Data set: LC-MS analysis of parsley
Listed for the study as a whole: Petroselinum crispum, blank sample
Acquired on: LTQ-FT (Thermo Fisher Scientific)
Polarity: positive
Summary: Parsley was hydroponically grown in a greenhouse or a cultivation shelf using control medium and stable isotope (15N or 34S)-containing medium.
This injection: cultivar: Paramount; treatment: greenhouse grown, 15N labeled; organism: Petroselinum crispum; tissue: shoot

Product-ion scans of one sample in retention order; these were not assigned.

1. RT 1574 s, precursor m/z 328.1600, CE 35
m/z | rel. int.
120.8785 | 0.04
131.0299 | 0.08
148.9583 | 1.00
165.9996 | 0.04
251.1990 | 0.06
269.2426 | 0.05
283.1721 | 0.11
291.9159 | 0.04
292.7721 | 0.10
319.3538 | 0.05

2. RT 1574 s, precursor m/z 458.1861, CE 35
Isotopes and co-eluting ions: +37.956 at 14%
m/z | rel. int.
162.8222 | 0.07
303.0439 | 0.14
320.0139 | 0.10
320.8877 | 1.00
338.8958 | 0.98
440.3502 | 0.15

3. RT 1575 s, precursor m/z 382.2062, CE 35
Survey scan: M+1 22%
m/z | rel. int.
128.9890 | 0.08
130.8260 | 0.12
137.1138 | 0.23
149.0755 | 0.34
150.9315 | 0.10
166.0287 | 0.05
166.9566 | 1.00
169.0469 | 0.20
185.0148 | 0.05
190.2231 | 0.05
236.8882 | 0.09
252.1770 | 0.15
257.0213 | 0.07
290.8088 | 0.26
292.3659 | 0.42
293.0250 | 0.47
310.9870 | 0.38
316.2365 | 0.05
329.1544 | 0.14
336.0694 | 0.15
346.2592 | 0.14
346.9081 | 0.30
348.0537 | 0.06
364.1945 | 0.87
365.9346 | 0.04

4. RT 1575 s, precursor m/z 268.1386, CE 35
m/z | rel. int.
88.9714 | 0.29
136.0366 | 0.06
161.1985 | 0.05
162.9314 | 0.05
180.0798 | 0.06
196.2213 | 0.08
197.0849 | 0.08
203.9558 | 0.04
208.0069 | 0.08
215.0585 | 0.08
222.0381 | 0.06
226.8599 | 0.04
230.9848 | 0.05
232.1321 | 0.22
232.9516 | 0.66
240.2110 | 0.08
250.0711 | 0.82
250.9082 | 1.00

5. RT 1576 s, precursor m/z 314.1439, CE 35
m/z | rel. int.
116.9714 | 0.06
131.9761 | 0.05
134.0666 | 0.49
134.9210 | 0.70
145.0703 | 0.04
152.0325 | 1.00
226.2452 | 0.05
254.0538 | 0.07
268.1406 | 0.07
271.0943 | 0.27
272.9207 | 0.11
278.9581 | 0.64
286.3564 | 0.15
295.3419 | 0.11
304.9003 | 0.19

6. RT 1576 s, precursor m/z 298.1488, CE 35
m/z | rel. int.
207.1008 | 0.08
221.1131 | 0.22
222.1102 | 0.08
239.1328 | 0.11
240.2676 | 0.04
279.1646 | 1.00
280.2009 | 0.48

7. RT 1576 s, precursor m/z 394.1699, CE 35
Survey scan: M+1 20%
m/z | rel. int.
113.0993 | 0.10
131.0321 | 0.16
149.0428 | 0.07
171.1526 | 0.08
178.8047 | 0.06
181.9901 | 0.09
194.9417 | 0.09
197.0479 | 0.38
198.0171 | 0.23
232.9168 | 0.51
246.8265 | 0.22
262.9428 | 0.13
265.2042 | 0.18
273.2103 | 0.19
275.0072 | 0.08
305.0754 | 0.11
314.0451 | 0.28
335.1549 | 0.13
336.1846 | 0.08
341.8128 | 0.15
349.0392 | 0.23
359.0013 | 0.47
359.6899 | 0.33
363.7044 | 0.10
367.0691 | 0.12
377.0727 | 1.00
385.6649 | 0.24
386.4751 | 0.13

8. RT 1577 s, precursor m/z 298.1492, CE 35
m/z | rel. int.
207.1129 | 0.07
221.1263 | 0.22
222.0916 | 0.09
239.1317 | 0.12
240.1690 | 0.04
279.2012 | 1.00
280.2270 | 0.46

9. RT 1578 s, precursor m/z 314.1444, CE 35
m/z | rel. int.
134.0165 | 0.33
135.0115 | 0.37
152.0565 | 0.90
182.9471 | 0.05
269.2031 | 0.06
271.1451 | 0.06
273.0801 | 0.04
278.2601 | 0.09
279.0928 | 0.25
297.0084 | 1.00
300.1714 | 0.07
305.1168 | 0.10

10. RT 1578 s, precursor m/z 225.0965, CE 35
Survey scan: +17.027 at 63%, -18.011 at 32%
m/z | rel. int.
105.0443 | 0.07
165.1048 | 0.10
179.0672 | 0.16
181.0190 | 0.05
189.0389 | 0.11
195.1456 | 0.04
196.9679 | 0.20
206.9922 | 1.00
207.8876 | 0.07
209.0801 | 0.19

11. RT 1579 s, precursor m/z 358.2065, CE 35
m/z | rel. int.
151.0013 | 1.00
312.7917 | 0.18
340.3986 | 0.18

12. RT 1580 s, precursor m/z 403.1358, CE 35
m/z | rel. int.
138.9539 | 0.14
215.1492 | 0.07
216.0349 | 0.11
228.9548 | 0.06
233.1429 | 0.05
240.0652 | 0.05
241.1307 | 1.00
247.1093 | 0.06
252.1492 | 0.06
253.1353 | 0.05
259.0538 | 0.07
271.1183 | 0.20
287.2386 | 0.08
295.0666 | 0.04
305.0617 | 0.12
328.7812 | 0.18
340.4031 | 0.16
341.3794 | 0.10
357.1870 | 0.11
362.0617 | 0.04
367.1385 | 0.08
382.9556 | 0.06
384.6540 | 0.24
385.3414 | 0.39
386.1084 | 0.07
393.9550 | 0.06
394.6707 | 0.06

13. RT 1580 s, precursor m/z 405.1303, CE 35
m/z | rel. int.
140.9927 | 1.00
273.1861 | 0.71

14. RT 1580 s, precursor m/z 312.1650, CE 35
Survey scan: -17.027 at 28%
m/z | rel. int.
114.9803 | 0.12
132.8832 | 0.04
150.1020 | 0.11
181.0356 | 0.08
182.0051 | 0.17
236.2374 | 0.06
251.7317 | 0.05
266.0479 | 0.12
266.9892 | 0.05
270.9317 | 0.11
276.1136 | 0.06
276.9659 | 0.39
279.8757 | 0.06
284.1193 | 0.12
294.0799 | 1.00
294.9737 | 0.41
298.0251 | 0.04
302.9910 | 0.19

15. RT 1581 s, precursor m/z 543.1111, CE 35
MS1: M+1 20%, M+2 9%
m/z | rel. int.
311.0197 | 0.14
321.1141 | 0.05
337.0331 | 0.18
338.2823 | 0.34
339.0052 | 1.00
413.0184 | 0.08
414.3237 | 0.28
415.1674 | 0.84
527.2171 | 0.18

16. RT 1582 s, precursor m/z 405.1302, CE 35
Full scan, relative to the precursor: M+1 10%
m/z | rel. int.
140.0018 | 0.06
140.9292 | 1.00
272.2489 | 0.05
273.1653 | 0.69

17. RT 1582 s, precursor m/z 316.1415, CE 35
m/z | rel. int.
135.9232 | 0.05
154.1118 | 0.07
171.9828 | 0.06
226.0786 | 0.05
228.1302 | 0.18
235.0921 | 0.18
256.2708 | 0.08
263.0195 | 0.37
271.9825 | 0.07
273.0894 | 0.07
292.7151 | 0.04
297.9622 | 0.68
298.8764 | 1.00
307.1297 | 0.17

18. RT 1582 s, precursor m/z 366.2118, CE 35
m/z | rel. int.
132.9824 | 0.07
148.9558 | 0.20
159.1090 | 0.15
170.8711 | 0.13
186.8465 | 0.18
203.1722 | 0.60
203.9570 | 0.41
208.2211 | 0.18
218.1192 | 0.15
222.1004 | 0.22
230.0539 | 0.15
232.8140 | 0.12
234.1226 | 0.44
237.1556 | 0.17
267.9063 | 0.17
279.7715 | 0.08
290.7233 | 0.12
292.7931 | 0.25
306.2517 | 0.21
307.0604 | 0.11
322.1412 | 0.40
323.1545 | 0.12
325.3771 | 0.12
329.9405 | 0.17
334.4134 | 0.22
338.2898 | 0.63
348.1670 | 1.00
352.2509 | 0.57

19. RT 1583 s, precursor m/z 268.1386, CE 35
m/z | rel. int.
94.9950 | 0.05
120.8753 | 0.09
147.1674 | 0.05
153.0990 | 0.44
162.9965 | 0.11
170.0487 | 0.06
181.2206 | 0.05
189.2016 | 0.08
193.2395 | 0.05
202.0567 | 0.06
202.9267 | 0.11
204.7762 | 0.09
210.0773 | 0.05
219.1480 | 0.08
224.1684 | 0.15
225.1136 | 0.17
226.1401 | 0.17
227.1842 | 0.05
229.0327 | 0.31
234.1525 | 0.05
234.8033 | 0.06
237.7977 | 0.08
239.1302 | 0.08
247.0932 | 0.05
252.1433 | 0.36
253.0336 | 1.00
254.0407 | 0.09
260.8485 | 0.26

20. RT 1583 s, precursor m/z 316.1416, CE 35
m/z | rel. int.
228.2777 | 0.06
263.0561 | 0.66
271.1428 | 0.04
272.1727 | 0.04
280.7963 | 0.22
296.3402 | 0.07
297.9381 | 0.79
298.8164 | 1.00
299.9145 | 0.06
307.1508 | 0.15

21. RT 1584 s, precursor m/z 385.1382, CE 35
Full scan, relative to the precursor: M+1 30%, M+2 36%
m/z | rel. int.
205.0607 | 0.09
215.0889 | 0.04
219.0242 | 0.06
223.1409 | 0.10
229.0204 | 0.05
247.0270 | 0.09
265.0323 | 0.61
349.1870 | 0.18
367.0925 | 1.00

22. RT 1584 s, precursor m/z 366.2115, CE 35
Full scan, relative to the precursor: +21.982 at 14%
m/z | rel. int.
133.1696 | 0.34
144.0184 | 0.16
145.0959 | 0.08
145.8978 | 0.10
191.0402 | 0.10
204.1239 | 1.00
204.9958 | 0.07
208.0281 | 0.19
217.9936 | 0.14
236.1585 | 0.16
244.1252 | 0.09
263.9953 | 0.20
274.1895 | 0.24
279.1330 | 0.08
283.9157 | 0.15
288.1618 | 0.07
303.3299 | 0.12
304.2390 | 0.18
320.6763 | 0.05
321.2912 | 0.27
333.8432 | 0.16
347.9392 | 0.11
349.2779 | 0.31
351.8236 | 0.14
357.2439 | 0.56

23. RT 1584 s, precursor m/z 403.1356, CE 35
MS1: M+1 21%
m/z | rel. int.
139.0198 | 0.30
143.1016 | 0.08
195.1738 | 0.11
216.1081 | 0.09
216.8204 | 0.05
223.1206 | 0.09
241.2142 | 1.00
259.0840 | 0.12
271.1525 | 0.37
287.1643 | 0.10
328.8350 | 0.09
343.1705 | 0.12
355.2137 | 0.05
357.1368 | 0.07
359.3490 | 0.05
367.2241 | 0.36
373.2300 | 0.11
385.1462 | 0.56
389.2094 | 0.08
389.9810 | 0.05
396.3756 | 0.05

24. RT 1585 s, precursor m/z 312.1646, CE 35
m/z | rel. int.
115.0879 | 0.52
150.1390 | 0.20
163.0899 | 0.11
163.8751 | 0.05
180.0604 | 0.06
180.9514 | 0.21
182.0793 | 0.05
211.1072 | 0.07
213.0070 | 0.05
235.9075 | 0.04
240.0897 | 0.05
259.0638 | 0.05
266.2607 | 0.18
267.1000 | 0.08
268.2039 | 0.04
276.8050 | 0.43
279.1761 | 0.07
280.3379 | 0.04
284.1371 | 0.18
294.2536 | 1.00
295.1303 | 0.51
302.9528 | 0.28

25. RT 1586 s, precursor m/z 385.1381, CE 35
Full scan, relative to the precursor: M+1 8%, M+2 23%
m/z | rel. int.
205.0106 | 0.11
219.0262 | 0.06
223.0099 | 0.13
229.1160 | 0.05
246.9682 | 0.07
265.0107 | 0.63
349.1031 | 0.19
367.1482 | 1.00

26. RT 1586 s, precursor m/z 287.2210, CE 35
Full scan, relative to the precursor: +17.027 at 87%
m/z | rel. int.
111.0524 | 0.10
124.9951 | 0.36
143.0772 | 0.22
155.0507 | 0.10
164.9371 | 0.06
171.1206 | 0.26
174.8833 | 0.14
191.0518 | 0.06
196.9564 | 0.09
200.8224 | 0.05
202.1912 | 0.05
203.0602 | 0.77
213.1102 | 0.10
216.0212 | 0.05
218.1610 | 0.05
223.0219 | 0.13
224.9756 | 0.25
227.2730 | 0.07
240.8812 | 0.12
242.2333 | 0.07
243.1075 | 0.17
245.1007 | 0.05
251.2171 | 0.21
256.9727 | 0.09
259.1702 | 0.18
269.1285 | 1.00
270.8723 | 0.13

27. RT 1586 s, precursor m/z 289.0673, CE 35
m/z | rel. int.
125.0306 | 0.08
128.8901 | 0.05
157.0477 | 0.38
161.0785 | 0.07
167.2014 | 0.05
172.0659 | 0.04
173.1053 | 0.10
176.8941 | 0.08
184.8494 | 0.05
187.1962 | 0.04
189.0643 | 0.04
199.1128 | 0.09
201.2513 | 0.07
202.8967 | 0.09
205.0392 | 0.12
216.2328 | 0.05
227.2462 | 0.07
243.1158 | 0.20
245.1208 | 0.04
253.1635 | 0.09
261.2568 | 0.07
271.0849 | 1.00
280.2041 | 0.07

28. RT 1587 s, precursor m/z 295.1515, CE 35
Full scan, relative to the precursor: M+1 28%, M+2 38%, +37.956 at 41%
m/z | rel. int.
115.1307 | 0.10
121.0608 | 0.05
132.9440 | 0.46
165.0626 | 0.45
172.8775 | 0.06
203.1290 | 0.07
205.0645 | 0.13
223.0079 | 0.12
237.2365 | 0.05
249.0605 | 0.19
250.0797 | 0.07
259.0818 | 0.06
277.1010 | 1.00
278.1010 | 0.05
286.0202 | 0.08

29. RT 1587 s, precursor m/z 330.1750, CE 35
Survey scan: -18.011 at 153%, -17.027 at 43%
m/z | rel. int.
102.0402 | 0.05
106.0546 | 0.06
151.1296 | 0.19
167.9547 | 0.07
252.0476 | 0.04
258.7887 | 0.04
267.0741 | 0.07
286.2542 | 0.09
294.0947 | 0.06
294.9914 | 0.19
310.6857 | 0.06
312.1667 | 1.00
312.9577 | 0.89
324.1111 | 0.09

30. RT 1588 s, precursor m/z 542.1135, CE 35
m/z | rel. int.
231.8821 | 0.06
233.0123 | 0.04
308.0465 | 0.10
309.0555 | 0.07
318.0533 | 0.04
319.1365 | 0.04
336.0345 | 0.98
337.1124 | 0.61
411.2448 | 0.14
412.1088 | 1.00
413.1716 | 0.21
524.1226 | 0.18

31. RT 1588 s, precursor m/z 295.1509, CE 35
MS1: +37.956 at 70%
m/z | rel. int.
115.0365 | 0.13
131.0471 | 0.05
132.9810 | 0.96
138.8621 | 0.10
163.0542 | 0.04
165.1170 | 0.59
203.0483 | 0.13
205.1856 | 0.15
207.0832 | 0.05
223.0760 | 0.19
235.1306 | 0.04
249.0229 | 0.10
250.0872 | 0.15
259.0399 | 0.05
267.0904 | 0.04
277.1264 | 1.00
278.2504 | 0.05

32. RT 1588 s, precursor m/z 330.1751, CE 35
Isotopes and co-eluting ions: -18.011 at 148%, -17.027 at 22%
m/z | rel. int.
151.0159 | 0.09
295.0060 | 0.05
311.8076 | 0.05
312.8003 | 1.00

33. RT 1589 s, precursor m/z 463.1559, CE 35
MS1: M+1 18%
m/z | rel. int.
193.0469 | 0.06
207.1560 | 0.04
208.9902 | 0.08
283.0965 | 0.05
287.2668 | 0.24
300.9319 | 0.08
341.0272 | 0.08
445.0671 | 1.00

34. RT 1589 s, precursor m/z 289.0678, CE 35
m/z | rel. int.
125.1333 | 0.09
127.0579 | 0.06
148.8924 | 0.09
157.0284 | 0.61
171.1573 | 0.11
171.9360 | 0.06
173.1425 | 0.09
176.9254 | 0.09
185.0892 | 0.05
186.9742 | 0.05
196.9810 | 0.06
201.0196 | 0.05
203.0520 | 0.18
217.1829 | 0.06
222.9934 | 0.07
225.1411 | 0.09
227.0142 | 0.08
229.0487 | 0.07
233.1792 | 0.08
243.0668 | 0.33
245.1034 | 0.20
247.0354 | 0.11
253.1223 | 0.09
261.2200 | 0.08
270.3194 | 0.18
271.1187 | 1.00
280.0308 | 0.09
283.0725 | 0.09

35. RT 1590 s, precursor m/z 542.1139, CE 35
m/z | rel. int.
233.0039 | 0.06
308.1025 | 0.11
309.1106 | 0.06
319.1067 | 0.05
335.9550 | 1.00
337.0085 | 0.63
411.3024 | 0.14
412.0440 | 0.87
413.0281 | 0.19
524.2060 | 0.16

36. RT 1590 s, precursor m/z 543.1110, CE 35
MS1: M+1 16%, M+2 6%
m/z | rel. int.
233.1247 | 0.07
309.0453 | 0.10
310.1302 | 0.06
337.0069 | 1.00
338.0101 | 0.59
413.0599 | 0.90
414.0278 | 0.52
525.0716 | 0.09
526.0734 | 0.11

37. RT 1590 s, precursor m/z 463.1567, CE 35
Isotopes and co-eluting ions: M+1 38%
m/z | rel. int.
192.9602 | 0.10
193.9800 | 0.05
207.0889 | 0.04
283.1556 | 0.06
287.0990 | 0.14
301.1689 | 0.12
445.1012 | 1.00

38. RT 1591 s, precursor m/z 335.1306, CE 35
m/z | rel. int.
172.9823 | 1.00
289.0909 | 0.06
316.9691 | 0.12

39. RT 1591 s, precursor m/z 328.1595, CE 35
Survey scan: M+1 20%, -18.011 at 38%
m/z | rel. int.
119.1111 | 0.04
121.0224 | 0.04
131.0414 | 0.05
147.0321 | 0.60
147.9916 | 0.67
149.0109 | 0.57
159.1140 | 0.04
165.0864 | 0.08
166.0910 | 0.23
227.0579 | 0.04
237.2443 | 0.06
241.1053 | 0.04
246.9800 | 0.22
251.1067 | 0.09
251.9204 | 0.04
274.9102 | 0.05
282.9861 | 0.14
291.2401 | 0.05
292.3329 | 0.20
293.1957 | 0.06
309.2170 | 0.51
310.3583 | 1.00

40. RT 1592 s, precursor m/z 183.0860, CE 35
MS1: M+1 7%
m/z | rel. int.
128.9934 | 0.10
141.8538 | 0.11
147.0055 | 0.55
164.9407 | 1.00

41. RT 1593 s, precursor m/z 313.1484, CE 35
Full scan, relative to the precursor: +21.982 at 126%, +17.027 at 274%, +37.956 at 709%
m/z | rel. int.
115.9796 | 0.05
151.0532 | 0.55
165.0176 | 0.10
167.1108 | 0.07
183.1530 | 0.19
197.1289 | 0.05
207.0897 | 0.04
210.9666 | 0.05
237.1365 | 0.05
253.2475 | 0.06
253.9971 | 0.04
263.9763 | 0.06
267.1721 | 0.11
269.1056 | 0.05
270.9310 | 0.08
271.9529 | 0.05
277.1920 | 0.07
278.1888 | 0.09
281.1377 | 0.07
282.9579 | 0.05
295.0729 | 1.00
304.0929 | 0.45

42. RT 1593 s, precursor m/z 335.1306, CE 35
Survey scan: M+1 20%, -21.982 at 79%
m/z | rel. int.
172.9969 | 1.00
317.2162 | 0.05

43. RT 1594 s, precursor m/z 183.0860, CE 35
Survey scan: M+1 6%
m/z | rel. int.
129.0331 | 0.11
141.8969 | 0.09
147.0460 | 0.55
164.9607 | 1.00

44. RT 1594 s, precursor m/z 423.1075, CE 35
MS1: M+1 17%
m/z | rel. int.
170.9076 | 0.31
260.9507 | 1.00
405.1019 | 0.08

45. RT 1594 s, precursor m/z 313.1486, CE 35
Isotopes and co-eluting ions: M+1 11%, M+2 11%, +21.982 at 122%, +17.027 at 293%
m/z | rel. int.
114.9120 | 0.05
146.9312 | 0.04
151.0457 | 0.68
165.0015 | 0.04
167.1382 | 0.08
183.0425 | 0.13
215.0221 | 0.06
236.9490 | 0.05
248.0609 | 0.04
253.1724 | 0.06
267.1815 | 0.09
270.2121 | 0.04
271.1595 | 0.07
277.2012 | 0.08
285.0794 | 0.13
295.0622 | 1.00
296.0953 | 0.05
304.1378 | 0.27
313.1451 | 0.05

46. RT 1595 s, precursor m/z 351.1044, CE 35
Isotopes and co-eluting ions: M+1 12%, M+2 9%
m/z | rel. int.
128.1173 | 0.11
177.1351 | 0.13
189.0429 | 0.20
190.0331 | 0.26
196.2217 | 0.20
199.2400 | 0.07
199.9457 | 0.16
237.8275 | 0.08
247.2868 | 0.10
249.8709 | 0.12
250.8627 | 0.08
254.2400 | 0.16
271.2485 | 0.10
282.2588 | 0.16
289.2919 | 0.08
292.1564 | 0.19
297.1970 | 0.12
305.3323 | 0.10
305.9674 | 0.40
308.0982 | 0.09
315.0262 | 0.13
316.3040 | 0.11
321.1465 | 0.12
322.2400 | 0.09
324.0206 | 0.15
325.3763 | 0.14
334.2661 | 1.00
342.7705 | 0.21

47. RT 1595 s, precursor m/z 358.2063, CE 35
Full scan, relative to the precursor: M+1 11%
m/z | rel. int.
151.0027 | 1.00
152.0376 | 0.59
312.9420 | 0.14
313.9850 | 0.24
340.4164 | 0.28
341.2422 | 0.18

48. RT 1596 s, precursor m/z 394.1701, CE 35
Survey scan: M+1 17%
m/z | rel. int.
137.0262 | 0.10
151.0648 | 0.07
178.9738 | 0.30
180.8065 | 0.09
196.9409 | 1.00
214.7504 | 0.19
275.1109 | 0.07
305.0635 | 0.07
311.0939 | 0.15
322.7480 | 0.12
335.2187 | 0.05
340.7910 | 0.17
350.2479 | 0.05
358.2199 | 0.15
358.9680 | 0.14
376.0445 | 0.14
387.2455 | 0.08

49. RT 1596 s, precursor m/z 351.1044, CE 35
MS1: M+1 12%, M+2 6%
m/z | rel. int.
110.1285 | 0.16
133.1568 | 0.23
153.0928 | 0.26
169.1461 | 0.13
176.1041 | 0.19
177.1806 | 0.20
190.1810 | 0.41
196.9482 | 0.16
220.0257 | 0.71
226.1229 | 0.16
233.8544 | 0.27
236.0913 | 0.13
249.9838 | 0.33
254.2749 | 0.90
263.9665 | 0.13
265.0491 | 0.24
274.0510 | 0.41
278.2656 | 0.54
293.1318 | 0.29
306.1153 | 1.00
308.8515 | 0.50
311.1292 | 0.21
318.0875 | 0.20
319.9570 | 0.53
334.1488 | 0.61
334.8820 | 0.17
342.3303 | 0.72
343.1246 | 0.52

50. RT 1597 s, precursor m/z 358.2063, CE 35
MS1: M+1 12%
m/z | rel. int.
150.9697 | 1.00
152.0277 | 0.84
313.6886 | 0.34
340.4100 | 0.34
341.3957 | 0.16

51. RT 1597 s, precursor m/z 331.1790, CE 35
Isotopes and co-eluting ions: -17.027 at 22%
m/z | rel. int.
131.0517 | 0.04
150.9701 | 0.13
167.0646 | 0.07
168.9185 | 0.20
175.0568 | 0.06
177.0031 | 0.08
179.0173 | 0.17
199.0966 | 0.05
214.9261 | 0.04
218.1493 | 0.04
241.1268 | 0.09
250.1425 | 0.05
253.0610 | 0.15
254.8921 | 0.10
264.8392 | 0.06
269.2485 | 0.08
273.2464 | 0.08
285.0034 | 0.10
289.9160 | 0.05
295.0588 | 0.23
312.3844 | 0.69
313.1091 | 1.00
313.9916 | 0.39
